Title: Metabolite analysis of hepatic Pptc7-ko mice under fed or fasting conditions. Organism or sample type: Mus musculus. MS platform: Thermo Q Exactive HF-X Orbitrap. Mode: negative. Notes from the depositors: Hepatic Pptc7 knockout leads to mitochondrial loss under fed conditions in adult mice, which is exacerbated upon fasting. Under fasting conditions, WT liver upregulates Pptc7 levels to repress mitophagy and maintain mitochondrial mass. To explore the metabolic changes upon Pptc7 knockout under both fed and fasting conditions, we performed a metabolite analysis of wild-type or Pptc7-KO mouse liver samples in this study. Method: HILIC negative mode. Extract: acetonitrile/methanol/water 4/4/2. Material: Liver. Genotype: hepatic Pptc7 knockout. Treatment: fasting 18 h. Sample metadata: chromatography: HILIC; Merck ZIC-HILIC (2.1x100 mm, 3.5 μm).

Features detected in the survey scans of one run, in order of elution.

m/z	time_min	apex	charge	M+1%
337.236	0.55	3.1e6	-	-
112.690	0.55	3.1e6	-	-
293.212	0.55	2.1e6	-	-
275.981	0.55	1.9e6	-	-
79.956	0.55	1.5e6	-	-
394.170	0.55	1.4e6	-	-
295.228	0.55	4.4e6	-	-
306.175	0.55	4.1e6	-	-
152.977	0.55	4.0e6	-	-
93.033	0.55	3.9e6	-	-
112.627	0.55	3.8e6	-	-
299.259	0.55	2.5e6	-	-
103.976	0.55	1.6e6	-	-
405.228	0.56	3.4e6	1	33
494.295	0.57	4.9e6	-	-
480.279	0.57	4.0e6	-	-
450.233	0.57	3.4e6	-	-
368.154	0.57	2.8e6	-	-
375.186	0.57	1.6e6	-	-
143.107	0.57	1.1e6	-	-
239.165	0.58	4.4e6	-	-
271.228	0.58	3.8e6	-	-
171.102	0.58	3.2e6	-	-
213.149	0.58	3.1e6	-	-
547.327	0.58	3.0e6	-	-
293.176	0.58	2.9e6	-	-
345.206	0.58	2.1e6	-	-
267.196	0.58	1.8e6	-	-
528.263	0.58	1.4e6	-	-
375.275	0.58	1.3e6	-	-
244.137	0.59	3.2e6	-	-
361.201	0.59	3.1e6	-	-
594.272	0.59	2.9e6	1	33
357.155	0.59	2.3e6	-	-
407.280	0.59	2.1e6	1	28
443.183	0.59	1.1e6	-	-
475.195	0.59	9.7e5	-	-
417.322	0.59	8.7e5	-	-
405.264	0.59	8.3e5	-	-
363.217	0.59	7.2e5	-	-
600.325	0.60	6.5e5	-	-
88.039	0.60	6.1e5	-	-
142.050	0.60	5.9e5	-	-
488.237	0.61	4.9e6	-	-
217.002	0.61	2.0e6	-	-
315.174	0.61	1.7e6	-	-
128.034	0.61	1.6e6	-	-
678.290	0.61	1.6e6	-	-
73.028	0.61	1.5e6	-	-
201.025	0.61	1.4e6	-	-
235.973	0.61	1.2e6	-	-
357.221	0.61	1.1e6	-	-
612.261	0.61	1.0e6	-	-
411.193	0.61	9.6e5	-	-
186.113	0.61	9.0e5	-	-
125.899	0.61	7.8e5	-	-
435.269	0.61	7.5e5	-	-
568.267	0.61	6.2e5	-	-
376.251	0.61	5.7e5	-	-
89.023	0.61	5.1e6	-	-
156.990	0.61	4.0e6	-	-
123.901	0.61	1.9e6	-	-
100.932	0.61	1.5e6	-	-
276.991	0.61	8.6e5	-	-
127.000	0.61	8.3e5	-	-
120.037	0.61	5.8e5	-	-
74.024	0.61	5.6e5	-	-
223.019	0.62	3.3e6	-	-
124.001	0.62	3.1e6	-	-
599.262	0.62	1.6e6	1	24
305.023	0.62	1.1e6	-	-
363.252	0.62	6.4e5	-	-
409.236	0.62	5.7e5	-	-
489.241	0.63	1.1e6	-	-
286.951	0.63	7.9e5	-	-
108.995	0.63	5.9e5	-	-
169.016	0.64	4.0e6	-	-
82.953	0.64	3.7e6	-	-
760.492	0.64	3.0e6	1	39
112.961	0.64	2.4e6	-	-
844.511	0.64	2.3e6	1	45
832.512	0.64	1.9e6	-	-
337.236	0.64	1.5e6	-	-
365.233	0.64	1.1e6	-	-
848.543	0.64	9.0e5	1	59
870.527	0.64	8.8e5	-	-
872.539	0.64	7.3e5	-	-
745.503	0.64	7.3e5	-	-
830.496	0.64	6.4e5	-	-
257.239	0.64	5.5e5	-	-
143.990	0.65	3.7e6	-	-
235.953	0.65	2.6e6	-	-
101.001	0.65	1.5e6	-	-
465.304	0.65	7.0e5	-	-
740.523	0.66	4.9e6	1	33
714.508	0.66	4.1e6	1	48
330.194	0.66	3.4e6	1	10
782.498	0.66	2.3e6	1	55
883.534	0.66	2.1e6	1	54
736.490	0.66	2.1e6	1	51
742.538	0.66	2.1e6	1	58
392.186	0.66	1.6e6	-	-
786.506	0.66	1.4e6	1	53
861.550	0.66	1.3e6	1	46
186.973	0.66	9.2e5	-	-
828.480	0.66	7.1e5	1	45
821.520	0.66	6.8e5	-	-
723.480	0.66	5.7e5	2	116
377.236	0.66	5.7e5	-	-
375.220	0.66	5.5e5	-	-
859.531	0.67	1.6e6	1	42
856.510	0.67	1.3e6	-	-
197.154	0.67	1.1e6	-	-
434.237	0.67	9.8e5	-	-
712.492	0.67	8.1e5	1	43
273.985	0.69	3.2e6	-	-
432.221	0.69	3.1e6	1	21
246.940	0.69	1.0e6	-	-
112.627	0.69	9.3e5	-	-
172.940	0.69	8.9e5	-	-
248.132	0.69	7.2e5	-	-
386.237	0.69	1.9e6	1	28
388.253	0.69	1.1e6	-	-
362.237	0.69	8.6e5	-	-
384.221	0.69	8.1e5	-	-
112.373	0.69	8.0e5	-	-
112.432	0.69	7.9e5	-	-
227.981	0.69	7.8e5	-	-
213.963	0.70	1.3e6	-	-
114.935	0.70	1.0e6	-	-
360.222	0.70	6.1e5	-	-
112.106	0.70	6.1e5	-	-
157.122	0.71	3.6e6	1	10
112.690	0.71	1.7e6	-	-
134.894	0.71	1.4e6	-	-
115.919	0.71	1.2e6	-	-
358.205	0.71	9.5e5	-	-
135.970	0.72	3.0e6	-	-
271.228	0.72	1.5e6	-	-
332.190	0.72	1.4e6	-	-
354.174	0.72	1.4e6	1	23
356.190	0.72	1.2e6	-	-
627.499	0.72	1.0e6	-	-
628.502	0.72	7.1e5	-	-
334.206	0.72	6.2e5	-	-
130.943	0.73	4.6e6	-	-
330.175	0.73	1.8e6	-	-
143.107	0.73	1.2e6	-	-
101.933	0.73	6.0e5	-	-
131.943	0.73	5.9e5	-	-
352.159	0.73	5.4e5	-	-
105.919	0.74	2.9e6	-	-
337.038	0.74	2.8e6	1	18
202.054	0.74	2.3e6	-	-
202.017	0.74	1.8e6	-	-
103.920	0.74	1.5e6	-	-
200.989	0.74	6.1e5	-	-
173.986	0.74	5.5e5	-	-
736.522	0.75	3.6e6	1	46
304.158	0.75	1.2e6	-	-
243.196	0.75	1.0e6	-	-
372.185	0.75	7.4e5	-	-
328.158	0.75	6.3e5	-	-
353.033	0.76	1.5e6	-	-
260.023	0.76	8.7e5	-	-
194.905	0.76	6.1e5	-	-
129.091	0.76	5.7e5	-	-
156.945	0.77	9.4e5	-	-
165.996	0.77	7.4e5	-	-
96.008	0.77	7.4e5	-	-
182.045	0.78	1.4e6	-	-
241.181	0.78	1.0e6	-	-
91.029	0.78	1.0e6	-	-
435.202	0.79	1.5e6	1	33
115.075	0.79	7.5e5	-	-
236.105	0.79	5.6e5	-	-
293.176	0.80	2.3e6	1	17
208.934	0.80	1.9e6	-	-
499.307	0.80	1.8e6	1	35
332.153	0.80	1.3e6	-	-
228.069	0.80	1.1e6	-	-
494.294	0.80	1.0e6	1	21
127.014	0.80	9.0e5	-	-
430.835	0.80	8.2e5	-	-
471.115	0.80	7.8e5	-	-
215.165	0.80	6.8e5	-	-
234.928	0.80	6.2e5	-	-
286.912	0.80	6.2e5	-	-
356.103	0.80	6.0e5	-	-
155.946	0.80	5.8e5	-	-
232.979	0.81	3.7e6	-	-
173.957	0.81	2.5e6	1	14
171.102	0.81	2.3e6	1	11
188.038	0.81	1.9e6	-	-
174.954	0.81	1.9e6	-	-
351.218	0.81	1.5e6	-	-
819.518	0.81	1.5e6	-	-
349.202	0.81	1.2e6	1	25
501.322	0.81	1.0e6	1	30
210.931	0.81	7.7e5	-	-
